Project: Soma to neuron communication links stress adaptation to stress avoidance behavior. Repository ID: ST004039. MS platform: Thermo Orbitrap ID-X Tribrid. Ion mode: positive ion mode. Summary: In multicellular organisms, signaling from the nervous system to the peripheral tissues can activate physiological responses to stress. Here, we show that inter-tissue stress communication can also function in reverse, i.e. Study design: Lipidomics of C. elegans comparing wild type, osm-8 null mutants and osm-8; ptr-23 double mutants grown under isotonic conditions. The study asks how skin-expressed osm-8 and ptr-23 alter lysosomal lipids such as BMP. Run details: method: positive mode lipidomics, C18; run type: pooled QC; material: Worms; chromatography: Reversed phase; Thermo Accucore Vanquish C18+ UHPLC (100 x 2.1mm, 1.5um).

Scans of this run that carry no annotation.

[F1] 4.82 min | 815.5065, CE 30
[184.073,100]  [123.117,9]  [202.106,8]  [216.123,7]  [185.077,6]  [285.181,5]  [86.096,4]  [815.510,3]  [166.159,3]  [184.169,3]  [485.290,2]  [184.043,2]  [325.723,2]  [284.185,2]  [104.107,2]  [203.114,2]  [632.454,2]  [167.164,1]  [346.151,1]  [567.366,1]  [633.453,1]  [324.210,1]

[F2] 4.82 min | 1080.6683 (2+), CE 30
[1080.664,100]  [216.123,24]  [202.107,21]  [246.132,21]  [166.159,20]  [285.182,19]  [328.213,18]  [499.305,15]  [284.187,14]  [529.308,14]  [298.202,13]  [958.617,11]  [839.518,10]  [367.261,10]  [385.453,10]  [817.002,10]  [391.749,9]  [1212.410,9]  [171.046,9]  [169.757,9]  [426.270,8]  [221.169,8]

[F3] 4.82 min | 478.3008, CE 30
[88.112,100]  [59.060,8]  [63.059,4]  [102.062,4]

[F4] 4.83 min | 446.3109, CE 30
[88.112,100]  [184.175,34]  [138.114,30]  [183.191,30]  [112.131,29]  [99.029,28]

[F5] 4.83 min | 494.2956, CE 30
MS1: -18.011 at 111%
[59.060,100]  [61.543,57]  [144.597,52]  [134.877,47]

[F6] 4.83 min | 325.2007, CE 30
[240.412,100]  [71.491,88]  [156.125,83]  [131.282,80]  [211.752,77]

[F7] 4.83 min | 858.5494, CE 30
[184.073,100]  [675.457,3]  [629.417,2]  [125.000,2]  [185.077,2]  [753.408,1]  [146.982,1]

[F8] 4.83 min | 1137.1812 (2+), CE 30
[216.123,100]  [1137.187,73]  [298.201,48]  [285.181,33]  [202.107,33]  [166.159,27]  [499.303,20]  [1030.627,20]  [1030.119,17]  [1977.188,15]  [284.185,15]  [1031.128,13]  [1976.151,12]  [889.037,12]  [367.260,12]  [159.065,10]  [929.564,9]  [1409.810,9]  [674.924,9]  [581.378,9]  [1694.006,9]  [391.749,9]

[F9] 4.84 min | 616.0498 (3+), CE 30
[216.123,100]  [544.676,73]  [545.014,73]  [616.050,69]  [284.683,62]  [391.743,56]  [202.107,46]  [485.286,39]  [699.409,38]  [325.722,33]  [533.332,32]  [392.245,31]  [285.183,29]  [477.978,25]  [533.836,25]  [284.186,24]  [982.586,24]  [298.201,22]  [774.979,21]  [545.349,21]  [450.617,20]  [426.274,19]

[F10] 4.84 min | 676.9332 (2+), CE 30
[658.945,100]  [659.447,81]  [1151.730,27]  [659.947,26]  [166.159,24]  [184.169,21]  [1152.733,18]  [476.317,16]  [202.107,12]  [367.261,11]  [485.289,9]  [325.723,8]  [508.851,8]  [375.768,7]  [476.820,7]  [608.904,7]  [508.352,7]  [284.186,7]  [184.073,6]  [467.316,6]  [768.464,6]  [850.540,6]

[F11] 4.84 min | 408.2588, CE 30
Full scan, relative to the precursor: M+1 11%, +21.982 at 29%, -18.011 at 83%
[172.131,100]  [74.518,83]  [135.254,80]  [75.510,79]

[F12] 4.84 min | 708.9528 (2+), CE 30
[708.953,100]  [667.915,41]  [202.107,33]  [668.412,29]  [567.363,13]  [285.182,12]  [426.272,12]  [567.863,10]  [485.286,10]  [184.073,10]  [284.185,10]  [166.159,9]  [467.315,8]  [526.325,8]  [568.367,7]  [325.722,7]  [367.260,6]  [668.915,6]  [768.457,6]  [1051.649,6]  [245.149,5]  [968.567,5]
